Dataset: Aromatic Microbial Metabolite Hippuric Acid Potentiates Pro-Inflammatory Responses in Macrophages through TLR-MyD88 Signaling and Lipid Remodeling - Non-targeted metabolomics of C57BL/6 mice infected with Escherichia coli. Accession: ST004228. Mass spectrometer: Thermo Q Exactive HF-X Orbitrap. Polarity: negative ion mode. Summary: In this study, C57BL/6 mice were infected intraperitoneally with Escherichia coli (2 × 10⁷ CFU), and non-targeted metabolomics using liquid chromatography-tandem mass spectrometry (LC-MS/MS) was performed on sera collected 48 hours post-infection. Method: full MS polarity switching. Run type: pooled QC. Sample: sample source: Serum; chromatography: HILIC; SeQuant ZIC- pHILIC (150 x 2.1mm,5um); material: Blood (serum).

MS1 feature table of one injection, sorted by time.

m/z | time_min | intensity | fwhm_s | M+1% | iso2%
570.8367 | 15.31 | 2.3e5 | 37 | - | -
74.9938 | 15.32 | 3.1e5 | 178 | - | -
219.1755 | 15.42 | 2.8e6 | 5 | - | -
91.0221 | 15.42 | 1.7e6 | 11 | - | -
115.0764 | 15.42 | 9.9e5 | 12 | - | -
174.9526 | 15.46 | 5.9e5 | 17 | - | -
374.8790 | 15.48 | 6.6e5 | 226 | - | -
86.9747 | 15.49 | 2.0e6 | 10 | 3 | -
96.9697 | 15.49 | 1.2e6 | 50 | - | -
157.9494 | 15.51 | 2.4e5 | 54 | - | -
84.0091 | 15.53 | 4.1e6 | 7 | - | -
194.9059 | 15.53 | 1.9e6 | 26 | - | -
219.1756 | 15.57 | 2.7e6 | 8 | - | -
86.9747 | 15.59 | 2.2e6 | 19 | - | -
214.9368 | 15.59 | 1.8e6 | 44 | - | -
78.9591 | 15.59 | 1.4e6 | 12 | - | -
174.9525 | 15.59 | 6.0e5 | 16 | - | -
216.9254 | 15.61 | 5.1e5 | 241 | - | -
116.9285 | 15.65 | 2.2e6 | 5 | - | -
91.0221 | 15.65 | 1.8e6 | 14 | - | -
143.1077 | 15.65 | 1.5e6 | 14 | - | -
115.0764 | 15.65 | 1.2e6 | 10 | - | -
550.8434 | 15.65 | 2.1e5 | 96 | - | -
312.9011 | 15.65 | 2.0e5 | 76 | - | -
84.0091 | 15.66 | 4.3e6 | 11 | - | -
219.1755 | 15.66 | 3.1e6 | 55 | - | -
157.1234 | 15.66 | 1.2e6 | 52 | - | -
101.0608 | 15.66 | 1.0e6 | 88 | - | -
234.9361 | 15.66 | 6.8e5 | 267 | - | -
87.0451 | 15.66 | 6.8e5 | 48 | - | -
334.8491 | 15.66 | 6.1e5 | 98 | - | -
414.8593 | 15.66 | 2.5e5 | 98 | - | -
572.8131 | 15.66 | 2.2e5 | 96 | - | -
548.8674 | 15.68 | 1.5e6 | 98 | 4 | 5
89.0244 | 15.68 | 6.6e5 | 70 | - | -
174.9524 | 15.68 | 5.6e5 | 20 | - | -
93.0346 | 15.70 | 2.8e6 | 33 | - | -
372.9028 | 15.70 | 2.5e6 | 19 | 3 | 2
115.0764 | 15.70 | 9.7e5 | 51 | - | -
394.8727 | 15.70 | 3.7e5 | 100 | 29 | 13
724.8333 | 15.70 | 2.1e5 | 10 | - | -
234.9236 | 15.72 | 2.1e6 | 10 | - | -
218.9207 | 15.72 | 9.8e5 | 5 | - | -
570.8494 | 15.72 | 9.7e5 | 7 | - | -
746.8155 | 15.72 | 2.2e5 | 6 | - | -
84.0091 | 15.74 | 3.9e6 | 10 | - | -
194.9059 | 15.74 | 2.3e6 | 17 | - | -
394.8848 | 15.74 | 1.9e6 | 7 | - | -
592.8316 | 15.74 | 6.3e5 | 7 | - | -
416.8670 | 15.76 | 1.9e6 | 7 | - | -
614.8136 | 15.76 | 4.8e5 | 7 | - | -
116.9285 | 15.78 | 2.6e6 | 8 | - | -
162.9601 | 15.78 | 1.8e6 | 5 | - | -
438.8490 | 15.78 | 1.1e6 | 6 | - | -
636.7959 | 15.78 | 4.4e5 | 6 | - | -
427.8583 | 15.78 | 2.7e5 | 5 | - | -
680.7598 | 15.78 | 2.1e5 | 6 | - | -
328.8848 | 15.78 | 2.0e5 | 5 | - | -
460.8312 | 15.80 | 7.8e5 | 7 | - | -
392.8582 | 15.80 | 4.2e5 | 5 | - | -
291.8993 | 15.80 | 2.9e5 | 7 | - | -
500.8239 | 15.80 | 2.8e5 | 6 | - | -
471.8224 | 15.80 | 2.6e5 | 5 | - | -
544.8135 | 15.80 | 2.4e5 | 7 | - | -
359.8723 | 15.80 | 2.2e5 | 5 | - | -
122.9676 | 15.82 | 2.9e6 | 5 | - | -
166.9574 | 15.82 | 1.5e6 | 5 | - | -
346.8671 | 15.82 | 8.3e5 | 6 | - | -
335.8761 | 15.82 | 4.7e5 | 7 | - | -
403.8490 | 15.82 | 3.9e5 | 6 | - | -
478.8136 | 15.82 | 3.6e5 | 6 | - | -
414.8403 | 15.82 | 3.3e5 | 5 | - | -
456.8317 | 15.82 | 3.0e5 | 7 | - | -
520.8051 | 15.82 | 2.6e5 | 5 | - | -
566.7955 | 15.82 | 2.3e5 | 6 | - | -
588.7784 | 15.82 | 2.1e5 | 5 | - | -
116.9285 | 15.84 | 2.4e6 | 5 | - | -
184.9680 | 15.84 | 1.2e6 | 3 | - | -
399.8492 | 15.84 | 1.0e6 | 6 | - | -
452.8316 | 15.84 | 9.1e5 | 6 | - | -
388.8585 | 15.84 | 7.0e5 | 7 | - | -
419.8457 | 15.84 | 7.0e5 | 7 | - | -
531.7957 | 15.84 | 3.8e5 | 5 | - | -
467.8226 | 15.84 | 3.6e5 | 6 | - | -
584.7783 | 15.84 | 3.0e5 | 5 | - | -
366.8633 | 15.84 | 2.9e5 | 7 | - | -
172.9580 | 15.84 | 2.4e5 | 9 | - | -
551.7919 | 15.84 | 2.0e5 | 5 | - | -
140.9781 | 15.85 | 1.3e6 | 3 | - | -
558.7961 | 15.85 | 8.7e5 | 25 | - | -
472.8279 | 15.85 | 7.6e5 | 6 | - | -
505.8137 | 15.85 | 6.9e5 | 7 | - | -
525.8099 | 15.85 | 6.5e5 | 7 | - | -
578.7926 | 15.85 | 3.2e5 | 5 | - | -
717.7440 | 15.85 | 3.1e5 | 7 | - | -
600.7880 | 15.85 | 3.0e5 | 6 | - | -
637.7605 | 15.85 | 2.4e5 | 5 | - | -
604.7745 | 15.85 | 2.0e5 | 6 | - | -
138.0196 | 15.87 | 2.3e6 | 37 | - | -
664.7611 | 15.87 | 7.2e5 | 7 | - | -
611.7787 | 15.87 | 5.4e5 | 7 | - | -
631.7749 | 15.87 | 3.9e5 | 7 | - | -
770.7259 | 15.87 | 2.9e5 | 8 | - | -
94.9930 | 15.87 | 2.2e5 | 14 | - | -
627.7881 | 15.89 | 2.9e5 | 8 | - | -
766.7348 | 15.89 | 2.3e5 | 5 | - | -
660.7713 | 15.89 | 2.2e5 | 6 | - | -
658.7760 | 15.91 | 6.9e5 | 17 | - | -
744.7442 | 15.91 | 4.7e5 | 22 | - | -
771.4049 | 15.91 | 3.6e5 | 22 | - | -
736.0844 | 15.91 | 3.1e5 | 12 | - | -
870.7047 | 15.91 | 2.2e5 | 5 | - | -
594.7965 | 15.91 | 2.1e5 | 18 | - | -
817.7232 | 15.91 | 2.0e5 | 6 | - | -
93.0346 | 15.93 | 2.7e6 | 21 | - | -
86.9747 | 15.93 | 2.1e6 | 7 | - | -
855.3795 | 15.93 | 2.8e5 | 10 | - | -
718.0832 | 15.93 | 2.7e5 | 7 | - | -
218.9207 | 15.95 | 4.1e6 | 30 | - | -
678.7709 | 15.95 | 4.4e5 | 17 | - | -
643.4498 | 15.95 | 3.2e5 | 18 | - | -
256.9180 | 15.95 | 2.7e5 | 33 | - | -
784.7358 | 15.95 | 2.4e5 | 12 | - | -
665.4405 | 15.97 | 4.4e5 | 22 | - | -
630.1190 | 15.99 | 3.8e5 | 17 | - | -
198.9429 | 15.99 | 2.4e5 | 9 | - | -
162.9552 | 16.00 | 1.0e6 | 17 | - | -
342.8956 | 16.00 | 5.5e5 | 18 | - | -
188.9440 | 16.00 | 5.5e5 | 8 | - | -
468.8412 | 16.00 | 2.6e5 | 6 | - | -
287.8995 | 16.02 | 9.2e5 | 19 | - | -
532.8146 | 16.02 | 6.3e5 | 24 | - | -
334.9081 | 16.02 | 6.2e5 | 11 | - | -
797.7266 | 16.02 | 4.3e5 | 25 | - | -
82.9745 | 16.02 | 3.4e5 | 21 | - | -
404.8697 | 16.02 | 2.8e5 | 19 | - | -
309.8885 | 16.02 | 2.7e5 | 6 | - | -
684.1090 | 16.02 | 2.5e5 | 8 | - | -
479.8321 | 16.04 | 2.1e6 | 25 | 10 | -
320.8856 | 16.04 | 2.1e6 | 18 | - | -
298.9057 | 16.04 | 1.7e6 | 23 | - | -
228.9384 | 16.04 | 1.2e6 | 18 | - | -
683.4407 | 16.04 | 1.1e6 | 17 | - | -
789.4053 | 16.04 | 8.3e5 | 4 | - | -
188.9442 | 16.04 | 8.3e5 | 17 | - | -
400.8830 | 16.04 | 7.0e5 | 17 | - | -
666.7822 | 16.04 | 5.6e5 | 13 | - | -
386.8596 | 16.04 | 5.4e5 | 20 | - | -
648.1192 | 16.04 | 5.1e5 | 12 | - | -
873.3796 | 16.04 | 4.9e5 | 15 | - | -
739.2604 | 16.04 | 4.8e5 | 16 | - | -
296.9193 | 16.04 | 4.5e5 | 13 | - | -
166.9615 | 16.04 | 3.9e5 | 11 | - | -
280.8952 | 16.04 | 3.8e5 | 21 | - | -
772.2462 | 16.04 | 3.6e5 | 15 | - | -
208.9542 | 16.04 | 3.4e5 | 18 | - | -
241.9217 | 16.04 | 3.1e5 | 15 | - | -
409.8670 | 16.04 | 2.5e5 | 6 | - | -
586.2991 | 16.04 | 2.4e5 | 20 | - | -
134.9731 | 16.04 | 2.4e5 | 11 | - | -
426.8497 | 16.06 | 2.9e6 | 19 | - | -
124.0015 | 16.06 | 2.6e6 | 25 | - | -
230.9361 | 16.06 | 2.5e6 | 18 | - | -
536.8141 | 16.06 | 1.9e6 | 18 | - | -
470.8420 | 16.06 | 1.7e6 | 20 | - | -
441.8641 | 16.06 | 1.7e6 | 15 | - | -
585.7970 | 16.06 | 1.1e6 | 24 | - | -
691.7617 | 16.06 | 8.0e5 | 16 | - | -
508.8368 | 16.06 | 7.5e5 | 12 | - | -
234.9174 | 16.06 | 7.2e5 | 13 | - | -
400.8517 | 16.06 | 7.2e5 | 13 | - | -
767.4150 | 16.06 | 6.8e5 | 19 | - | -
642.7790 | 16.06 | 6.6e5 | 17 | - | -
499.8285 | 16.06 | 6.3e5 | 25 | - | -
700.7620 | 16.06 | 6.0e5 | 11 | - | -
580.8139 | 16.06 | 5.8e5 | 11 | - | -
707.7708 | 16.06 | 5.7e5 | 9 | - | -
758.7551 | 16.06 | 4.3e5 | 12 | - | -
309.8945 | 16.06 | 4.1e5 | 13 | - | -
150.9625 | 16.06 | 3.9e5 | 13 | - | -
527.3308 | 16.06 | 3.8e5 | 12 | - | -
362.8769 | 16.06 | 3.5e5 | 16 | - | -
431.8684 | 16.06 | 3.2e5 | 11 | - | -
256.9124 | 16.06 | 3.0e5 | 18 | - | -
931.6951 | 16.06 | 3.0e5 | 9 | - | -
180.9582 | 16.06 | 2.9e5 | 29 | - | -
228.9608 | 16.06 | 2.4e5 | 18 | - | -
323.9055 | 16.06 | 2.3e5 | 13 | - | -
153.2011 | 16.06 | 2.2e5 | 11 | - | -
685.7761 | 16.08 | 3.5e6 | 12 | 11 | -
368.3840 | 16.08 | 3.0e6 | 15 | 54 | -
430.8494 | 16.08 | 2.8e6 | 21 | - | -
340.8816 | 16.08 | 2.3e6 | 19 | - | -
738.7587 | 16.08 | 2.2e6 | 15 | 15 | -
613.2991 | 16.08 | 1.2e6 | 15 | 116 | -
638.7790 | 16.08 | 1.2e6 | 17 | - | -
633.2956 | 16.08 | 7.6e5 | 10 | - | -
897.7058 | 16.08 | 6.9e5 | 11 | - | -
838.0581 | 16.08 | 6.0e5 | 12 | - | -
696.7712 | 16.08 | 5.7e5 | 18 | - | -
